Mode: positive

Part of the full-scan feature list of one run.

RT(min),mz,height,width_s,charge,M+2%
0.56,374.199,1.2e4,2,-,-
0.56,244.965,5.9e3,4,-,-
0.56,293.065,4.4e3,2,-,-
0.56,297.012,4.1e3,3,-,-
0.56,204.378,1.4e4,2,-,-
0.56,145.046,1.2e4,3,-,-
0.56,377.022,6.3e3,3,1,-
0.56,365.004,6.0e3,3,-,-
0.56,144.098,4.8e3,3,-,-
0.56,172.041,4.6e3,3,-,-
0.56,466.942,3.9e3,3,-,-
0.56,408.970,3.8e3,2,-,-
0.56,229.998,3.4e3,1,-,-
0.57,134.115,1.8e4,3,-,-
0.57,392.996,8.9e3,3,-,-
0.57,183.003,6.6e3,3,2,-
0.57,191.978,6.1e3,4,-,-
0.57,167.507,5.7e3,3,-,-
0.57,173.999,4.7e3,3,-,-
0.57,354.937,4.3e3,4,-,-
0.57,320.976,4.0e3,4,-,-
0.57,302.967,1.3e4,4,-,-
0.57,158.502,8.2e3,4,-,-
0.57,96.041,7.5e3,2,-,-
0.58,362.005,4.0e3,4,-,-
0.59,461.270,7.4e3,2,1,-
0.59,231.138,6.5e3,2,-,-
0.59,249.046,4.6e3,2,-,-
0.59,135.026,4.1e3,2,-,-
0.59,439.007,3.5e3,3,-,-
0.59,283.031,3.4e3,3,-,-
0.60,193.000,2.1e4,3,-,-
0.60,311.030,5.5e3,2,-,-
0.60,216.014,4.1e3,2,-,-
0.60,237.986,1.7e4,3,-,-
0.60,205.018,1.5e4,3,-,-
0.60,272.963,1.5e4,3,-,-
0.60,295.063,1.0e4,2,-,-
0.60,357.032,9.3e3,2,-,-
0.60,137.886,8.2e3,1,-,-
0.60,374.024,8.1e3,2,-,-
0.60,108.511,6.8e3,2,-,-
0.60,409.000,6.3e3,2,-,-
0.60,120.016,5.6e3,3,-,-
0.60,443.184,3.8e3,3,1,-
0.60,126.521,3.4e3,3,-,-
0.61,160.025,9.7e3,3,-,-
0.61,117.516,9.0e3,3,-,-
0.61,239.003,5.7e3,3,-,-
0.61,87.998,3.8e3,3,-,-
0.61,94.037,3.8e3,3,-,-
0.62,258.939,9.8e3,6,-,-
0.63,347.018,4.1e3,2,-,-
0.63,176.554,3.5e3,3,-,-
0.64,128.948,2.2e4,56,-,-
0.64,404.012,3.4e3,5,1,-
0.64,229.149,8.4e3,4,-,-
0.64,218.977,4.8e3,2,-,-
0.66,150.072,4.6e3,3,-,-
0.67,282.116,1.2e4,3,-,-
0.67,405.205,7.9e3,3,1,-
0.68,236.989,2.3e4,3,-,-
0.68,158.150,4.8e3,3,-,-
0.68,241.973,3.5e3,11,-,-
0.68,130.046,2.3e4,3,-,-
0.68,232.010,8.2e3,4,-,-
0.68,273.034,5.7e3,4,-,-
0.68,223.029,5.6e3,3,2,-
0.68,255.003,5.5e3,13,-,-
0.68,202.514,4.3e3,5,-,-
0.68,278.017,4.2e3,2,-,-
0.69,84.041,4.2e3,4,-,-
0.69,167.993,3.9e3,3,-,-
0.70,290.132,7.5e3,4,1,-
0.70,241.149,7.3e3,5,-,-
0.71,215.089,7.5e3,21,-,-
0.72,258.943,4.9e3,3,-,-
0.72,241.976,3.4e3,4,-,-
0.73,96.959,3.4e3,95,-,-
0.74,130.963,1.7e4,62,-,-
0.74,255.942,5.5e3,4,-,-
0.74,258.939,4.8e3,3,-,-
0.75,232.924,4.3e3,2,-,-
0.76,316.048,6.2e3,10,-,-
0.76,290.940,5.2e3,11,-,-
0.76,257.972,5.0e3,4,-,-
0.77,165.042,6.2e3,9,-,-
0.77,182.982,4.3e3,13,-,-
0.77,203.031,6.3e3,8,-,-
0.78,236.070,2.2e4,2,-,-
0.78,126.987,4.0e3,19,-,-
0.78,255.006,3.6e3,3,-,-
0.79,118.119,7.3e3,14,-,-
0.79,151.031,5.3e3,14,-,-
0.79,257.975,4.7e3,3,-,-
0.81,257.972,5.0e3,7,-,-
0.81,346.016,6.8e3,6,-,-
0.81,364.061,5.4e3,6,-,-
0.82,181.022,8.0e3,4,-,-
0.82,218.977,5.5e3,6,-,-
0.82,210.016,4.9e3,5,-,-
0.82,203.005,1.6e4,4,-,-
0.82,162.526,1.0e4,6,-,-
0.82,196.984,4.6e3,6,-,-
0.83,313.048,8.9e3,6,1,-
0.83,380.989,4.9e3,5,-,-
0.83,113.031,2.0e4,6,-,-
0.83,171.532,1.4e4,6,-,-
0.83,347.035,5.4e3,7,-,-
0.83,264.045,3.5e3,4,-,-
0.84,464.093,3.6e3,3,1,-
0.84,401.047,7.6e3,2,-,-
0.84,198.003,7.0e3,4,-,-
0.84,192.004,5.3e3,6,-,-
0.84,301.071,3.6e3,18,-,-
0.85,216.014,8.3e3,4,-,-
0.85,283.020,8.0e3,4,-,-
0.85,338.054,3.6e3,3,-,-
0.85,156.978,9.7e3,4,-,-
0.86,91.051,2.2e4,4,1,-
0.86,204.059,7.8e3,2,-,-
0.86,266.030,2.2e4,4,-,-
0.86,317.993,6.4e3,5,1,-
0.86,121.061,5.3e3,4,-,-
0.87,248.146,1.1e4,7,-,-
0.87,220.020,5.7e3,9,-,-
0.87,349.982,4.0e3,4,-,-
0.88,290.945,4.6e3,3,-,-
0.89,170.010,5.0e3,4,-,-
0.89,230.181,3.5e3,5,-,-
0.89,378.030,4.3e3,6,1,-
0.90,360.021,1.2e4,5,-,-
0.90,180.513,8.2e3,5,-,-
0.90,344.054,1.2e4,6,-,-
0.90,189.517,8.2e3,5,2,-
0.91,322.074,1.1e4,5,-,-
0.91,304.061,4.6e3,5,-,-
0.92,86.094,1.8e4,3,1,-
0.92,132.099,1.8e4,3,1,-
0.92,279.089,8.6e3,22,-,-
0.92,189.004,5.2e3,4,-,-
0.92,233.040,3.5e3,3,-,-
0.92,216.050,1.7e4,3,1,-
0.93,205.061,5.4e3,4,-,-
0.93,218.974,4.1e3,3,-,-
0.93,236.995,4.6e3,11,-,-
0.94,151.033,4.6e3,4,-,-
0.94,255.003,3.6e3,5,-,-
0.94,144.996,3.4e3,10,-,-
0.94,241.976,3.7e3,9,-,-
0.95,255.938,6.7e3,12,-,-
0.95,112.003,5.6e3,56,-,-
0.95,232.924,5.3e3,6,-,-
0.95,182.983,3.4e3,3,-,-
0.95,316.047,6.5e3,10,-,-
0.95,241.149,3.5e3,3,-,-
0.96,215.089,7.8e3,5,-,-
0.96,255.942,7.1e3,8,-,-
0.96,290.940,6.6e3,4,-,-
0.96,257.972,5.6e3,2,-,-
0.96,289.927,3.6e3,18,-,-
0.96,233.109,6.8e3,2,-,-
0.96,307.904,3.5e3,21,-,-
0.97,176.034,1.5e4,4,-,-
0.97,272.933,4.1e3,6,-,-
0.97,130.046,4.6e3,3,-,-
0.97,267.056,3.6e3,5,-,-
1.00,347.147,8.1e3,3,-,-
1.00,300.004,7.6e3,4,-,-
1.00,301.139,7.2e3,2,-,-
1.00,233.040,6.9e3,2,-,-
1.00,234.059,6.8e3,2,-,-
1.00,432.235,6.1e3,2,-,-
1.00,200.072,5.7e3,4,-,-
1.00,136.058,4.3e3,6,-,-
1.00,399.111,3.8e3,3,-,-
1.00,292.078,3.7e3,4,-,-
1.00,319.148,6.8e3,2,-,-
1.00,470.182,4.5e3,3,1,-
1.01,385.125,1.2e4,6,-,-
1.01,170.062,6.3e3,6,2,-
1.01,275.090,5.5e3,3,-,-
1.01,651.106,3.7e3,5,1,19
1.02,77.036,1.9e4,2,-,-
1.02,88.020,1.9e4,1,-,-
1.02,350.832,1.4e4,2,-,-
1.02,194.151,1.4e4,15,-,-
1.02,368.841,7.9e3,2,-,-
1.02,101.947,5.1e3,53,-,-
1.02,199.185,4.5e3,59,-,-
1.02,168.023,3.7e3,8,-,-
1.03,613.156,1.1e4,5,-,-
1.03,327.056,5.7e3,6,-,-
1.03,484.114,7.4e3,5,1,13
1.03,337.039,3.7e3,4,2,-
1.04,345.031,1.3e4,3,-,-
1.04,241.976,3.9e3,3,-,-
1.08,255.006,4.0e3,4,-,-
1.10,189.005,6.8e3,3,-,-
1.11,145.000,4.2e3,12,-,-
1.11,182.982,4.2e3,12,-,-
1.12,257.972,7.3e3,6,-,-
1.13,208.941,4.5e3,53,-,-
1.14,130.014,4.1e3,4,-,-
1.14,220.163,3.6e3,16,-,-
1.14,307.902,3.4e3,4,-,-
1.15,218.148,1.2e4,13,1,-
1.16,290.940,8.6e3,11,-,-
1.16,195.960,6.1e3,33,-,-
1.16,274.965,3.4e3,4,-,-
1.16,232.924,7.0e3,19,-,-
1.16,185.020,6.3e3,35,-,-
1.16,279.092,6.0e3,2,-,-
1.17,175.044,4.1e3,4,-,-
1.17,279.907,4.1e3,5,-,-
1.17,137.967,3.6e3,33,-,-
1.17,272.929,5.8e3,12,-,-
1.17,239.962,4.5e3,19,-,-
1.18,159.966,1.1e4,76,-,-
1.18,139.984,5.6e3,66,-,-
1.18,272.933,5.3e3,3,-,-
1.18,236.995,5.0e3,4,-,-
1.19,126.987,4.8e3,13,-,-
1.19,185.556,3.9e3,5,-,-
1.19,169.042,4.0e3,50,-,-
1.20,129.976,5.0e3,8,-,-
1.20,255.006,3.9e3,8,-,-
1.21,167.009,8.9e3,54,-,-
1.21,202.010,4.0e3,26,-,-
1.22,215.089,8.2e3,25,-,-
1.22,289.927,3.6e3,2,-,-
1.22,307.907,3.8e3,6,-,-
1.23,257.975,7.5e3,8,-,-
1.24,352.054,4.0e3,5,1,-
1.24,119.032,8.1e3,5,-,-
1.24,153.063,3.5e3,4,-,-
1.25,261.898,3.5e3,18,-,-
1.26,239.966,4.1e3,5,-,-
1.26,291.085,6.0e3,7,-,-
1.26,239.962,4.1e3,2,-,-
1.27,111.007,5.6e3,54,-,-
1.27,255.010,3.7e3,4,-,-
1.28,112.975,6.0e3,38,-,-
1.28,348.067,4.7e3,6,-,-
1.28,279.907,3.8e3,8,-,-
1.29,218.971,5.0e3,10,-,-
1.29,167.547,4.2e3,37,-,-
1.29,307.908,3.6e3,8,-,-
1.30,218.142,2.2e4,4,-,-
1.30,255.938,9.0e3,3,-,-
1.30,236.995,4.7e3,6,-,-
1.31,290.945,8.3e3,8,-,-
1.31,185.112,6.5e3,6,-,-
1.31,325.915,3.6e3,41,-,-
1.32,289.922,4.3e3,6,-,-
1.32,380.112,4.0e3,3,1,-
1.33,257.975,7.0e3,2,-,-
1.33,380.107,4.1e3,4,-,-
1.33,289.927,3.8e3,5,-,-
1.33,255.003,3.7e3,3,-,-
1.34,290.941,8.7e3,9,-,-
1.34,183.999,6.0e3,32,-,-
1.34,176.551,4.6e3,52,-,-
1.34,220.163,3.6e3,4,-,-
1.34,185.558,3.6e3,9,-,-
1.35,218.148,1.4e4,5,-,-
1.35,158.958,8.2e3,29,-,-
1.35,146.972,4.1e3,16,-,-
1.35,239.962,4.3e3,5,-,-
1.36,126.992,4.3e3,2,-,-
1.36,232.927,6.8e3,2,-,-
1.36,187.053,5.5e3,30,1,-
1.37,255.942,9.4e3,23,-,-
1.37,215.092,7.5e3,3,-,-
1.37,220.020,6.6e3,32,-,-
1.37,239.966,3.6e3,3,-,-
1.37,272.929,5.2e3,3,-,-
1.37,70.010,4.2e3,55,-,-
1.37,274.965,4.0e3,2,-,-
1.38,139.014,6.8e3,54,-,-
1.38,126.987,5.3e3,4,-,-
1.39,185.020,6.6e3,9,-,-
1.39,129.976,4.4e3,4,-,-
1.39,257.972,6.6e3,7,-,-
1.39,144.997,3.7e3,9,-,-
1.39,274.961,3.5e3,8,-,-
1.40,279.089,7.4e3,21,-,-
1.44,306.078,1.5e4,7,-,-
1.45,388.038,8.3e3,7,1,-
1.45,499.983,3.9e3,3,-,-
1.45,368.048,3.4e3,6,-,-
1.46,284.095,1.7e4,6,1,-
1.46,309.040,8.3e3,10,-,-
1.46,135.027,6.5e3,5,-,-
1.46,216.014,6.2e3,2,-,-
1.46,234.025,3.7e3,6,-,-
1.46,355.068,3.7e3,7,-,-
1.46,371.048,2.3e4,6,1,4
1.46,574.159,1.6e4,5,1,-
1.46,337.059,7.4e3,7,-,-
1.46,369.010,4.9e3,7,-,-
1.46,559.576,4.2e3,3,-,-
1.47,119.033,2.1e4,6,-,-
1.47,638.110,1.2e4,4,1,8
1.47,621.122,1.0e4,4,1,13
1.47,154.019,1.0e4,6,-,-
1.47,412.075,1.0e4,7,1,-
1.47,422.101,1.0e4,4,2,-
1.47,354.046,9.1e3,3,-,-
1.47,222.037,9.1e3,5,2,-
1.47,237.986,8.7e3,6,-,-
1.47,482.996,8.0e3,7,-,-
1.47,205.019,7.0e3,7,-,-
1.47,622.123,3.6e3,5,1,25
1.47,429.065,9.7e3,7,1,-
1.47,370.027,9.7e3,7,-,-
1.47,216.017,6.0e3,5,-,-
1.47,229.149,5.7e3,5,-,-
1.47,234.028,4.1e3,3,-,-
1.48,159.025,2.3e4,8,-,-
1.48,193.000,1.4e4,7,1,-
1.48,269.086,1.2e4,6,1,-
1.48,308.043,1.2e4,10,-,-
1.48,423.009,3.9e3,7,-,-
1.49,236.995,3.6e3,2,-,-
1.51,156.038,7.6e3,55,-,-
1.52,77.037,1.8e4,2,-,-
1.52,273.953,1.7e4,53,-,-
1.52,163.026,1.7e4,2,-,-
1.52,280.095,1.5e4,2,-,-
1.52,318.876,1.4e4,2,-,-
1.52,220.871,1.2e4,2,-,-
1.52,100.109,1.2e4,1,-,-
1.52,151.031,1.1e4,1,-,-
1.52,231.906,1.1e4,49,-,-
1.52,86.094,6.2e3,2,-,-
1.52,361.862,4.6e3,2,-,-
1.52,250.936,4.3e3,2,-,-
1.52,427.991,4.0e3,1,-,-
1.53,266.878,3.4e3,14,-,-
1.53,159.027,1.2e4,3,-,-
1.54,126.990,4.6e3,4,-,-
1.55,177.953,1.0e4,111,-,-
1.55,129.979,4.2e3,3,-,-
1.56,255.942,8.7e3,7,-,-
1.56,279.910,3.7e3,3,-,-
1.57,236.999,4.5e3,3,-,-
1.58,145.001,3.9e3,7,-,-
1.58,325.913,3.5e3,3,-,-
1.58,272.933,5.4e3,7,-,-
1.60,165.047,7.9e3,41,-,-
1.61,215.092,7.9e3,68,-,-
1.61,185.115,5.5e3,3,-,-
1.61,167.547,3.5e3,2,-,-
1.61,208.946,4.2e3,2,-,-
1.63,257.979,7.5e3,2,-,-
1.63,255.006,4.0e3,7,-,-
1.63,241.979,3.7e3,3,-,-
1.63,182.988,3.4e3,3,-,-
1.64,187.057,5.3e3,9,-,-
1.64,195.965,5.3e3,9,-,-
1.64,279.910,3.7e3,6,-,-
1.64,325.916,3.7e3,10,-,-
1.65,235.046,4.0e3,3,-,-
1.65,111.010,5.1e3,22,-,-
1.65,255.010,3.8e3,6,-,-
1.66,185.560,4.6e3,14,-,-
1.67,130.967,1.6e4,22,-,-
1.67,218.974,5.1e3,12,-,-
1.67,241.983,4.3e3,2,-,-
1.68,357.076,4.0e3,67,-,-
1.68,137.969,3.5e3,33,-,-
1.69,162.005,5.3e3,53,-,-
1.69,130.017,4.4e3,12,-,-
1.69,146.976,3.7e3,14,-,-
1.69,307.907,3.7e3,36,-,-
1.70,195.961,5.3e3,8,-,-
1.70,241.979,4.0e3,3,-,-
1.71,145.001,4.8e3,9,-,-
1.72,220.169,3.4e3,11,-,-
1.73,218.151,1.2e4,22,-,-
1.73,118.122,1.2e4,24,-,-
1.73,203.032,1.1e4,52,-,-
1.74,220.023,8.6e3,21,-,-
1.74,255.006,4.0e3,6,-,-
1.74,79.017,9.5e3,52,-,-
1.75,160.987,1.8e4,148,-,-
1.75,262.166,1.4e4,3,1,-
1.75,274.965,4.1e3,15,-,-
1.76,262.163,1.6e4,4,1,-
1.76,255.945,9.4e3,6,-,-
1.76,272.933,5.2e3,5,-,-
1.76,195.961,5.0e3,4,-,-
1.76,275.073,1.1e4,3,-,-
1.76,187.056,6.9e3,14,-,-
1.76,289.927,4.4e3,17,-,-
1.77,275.077,1.2e4,3,-,-
1.77,290.945,9.8e3,26,-,-
1.77,257.975,8.1e3,14,1,-
1.77,126.994,4.5e3,2,-,-
